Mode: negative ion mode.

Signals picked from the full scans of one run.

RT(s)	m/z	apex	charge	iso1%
84	593.871	7.1e0	-	-
84	495.920	6.6e0	-	-
84	345.035	1.9e1	-	-
84	566.043	1.1e1	-	-
84	160.897	4.1e0	-	-
85	346.037	2.5e1	-	-
85	183.016	1.7e1	-	-
85	377.027	1.5e1	-	-
85	103.923	6.2e0	-	-
85	144.048	6.1e0	-	-
85	766.032	5.1e0	-	-
85	456.956	2.2e1	-	-
85	331.035	1.4e1	-	-
85	145.059	1.2e1	-	-
85	129.035	9.1e0	-	-
86	167.038	2.2e1	-	-
86	185.053	8.1e0	-	-
86	161.007	6.1e0	-	-
86	357.002	1.6e1	-	-
86	256.085	8.1e0	-	-
86	509.887	5.6e0	-	-
87	137.005	3.1e1	-	-
87	346.028	2.7e1	-	-
87	698.056	1.5e1	-	-
87	326.001	1.2e1	-	-
87	127.049	7.1e0	-	-
88	255.085	2.3e1	-	-
88	135.058	1.6e1	-	-
88	146.043	1.5e1	-	-
88	242.080	1.4e1	-	-
88	355.997	8.7e0	-	-
88	116.020	7.1e0	-	-
88	665.067	1.9e1	-	-
88	166.101	1.2e1	-	-
88	145.064	1.1e1	-	-
89	801.980	1.3e1	-	-
89	1011.106	6.1e0	-	-
89	457.960	3.1e1	-	-
89	354.061	3.0e1	-	-
89	802.990	1.5e1	-	-
89	707.044	1.5e1	-	-
89	180.050	1.3e1	-	-
89	397.949	8.9e0	-	-
90	177.035	1.9e1	-	-
90	399.939	7.1e0	-	-
90	1023.085	5.1e0	-	-
90	458.925	9.1e0	-	-
90	433.942	4.1e0	-	-
90	109.040	3.0e0	-	-
91	142.998	7.1e0	-	-
92	662.097	2.4e1	-	-
93	593.970	1.3e1	-	-
93	812.990	9.1e0	-	-
94	438.043	1.1e1	-	-
94	437.034	1.6e1	-	-
95	103.921	1.4e1	-	-
95	101.943	6.1e0	-	-
96	617.955	5.1e0	-	-
96	154.898	4.1e0	-	-
96	111.010	4.1e0	-	-
96	115.927	3.0e0	-	-
96	230.874	3.0e0	-	-
96	174.949	2.0e0	-	-
97	152.900	2.1e1	-	-
97	183.883	8.1e0	-	-
97	112.982	6.3e0	-	-
97	232.936	3.0e0	-	-
97	103.925	8.1e0	-	-
98	115.923	3.0e0	-	-
98	179.047	6.1e0	-	-
99	122.893	8.1e0	-	-
99	162.883	4.5e0	-	-
99	102.946	1.4e1	-	-
99	359.033	1.4e1	-	-
99	272.090	7.1e0	-	-
100	134.988	8.1e0	-	-
100	244.002	5.8e0	-	-
100	183.015	1.6e1	-	-
100	105.932	5.1e0	-	-
100	244.945	4.1e0	-	-
101	116.930	2.0e1	-	-
101	111.009	4.1e0	-	-
101	143.049	3.0e0	-	-
102	565.924	2.0e0	-	-
102	117.935	6.1e0	-	-
102	265.994	5.1e0	-	-
102	222.909	3.0e0	-	-
102	318.979	3.0e0	-	-
103	174.884	4.1e0	-	-
103	112.986	3.0e0	-	-
104	135.050	4.1e0	-	-
104	540.044	2.2e1	-	-
104	126.946	1.0e1	-	-
104	156.900	6.1e0	-	-
104	134.986	4.1e0	-	-
105	116.926	1.1e1	-	-
105	234.924	6.1e0	-	-
105	104.935	5.1e0	-	-
105	162.835	4.1e0	-	-
106	331.858	2.0e0	-	-
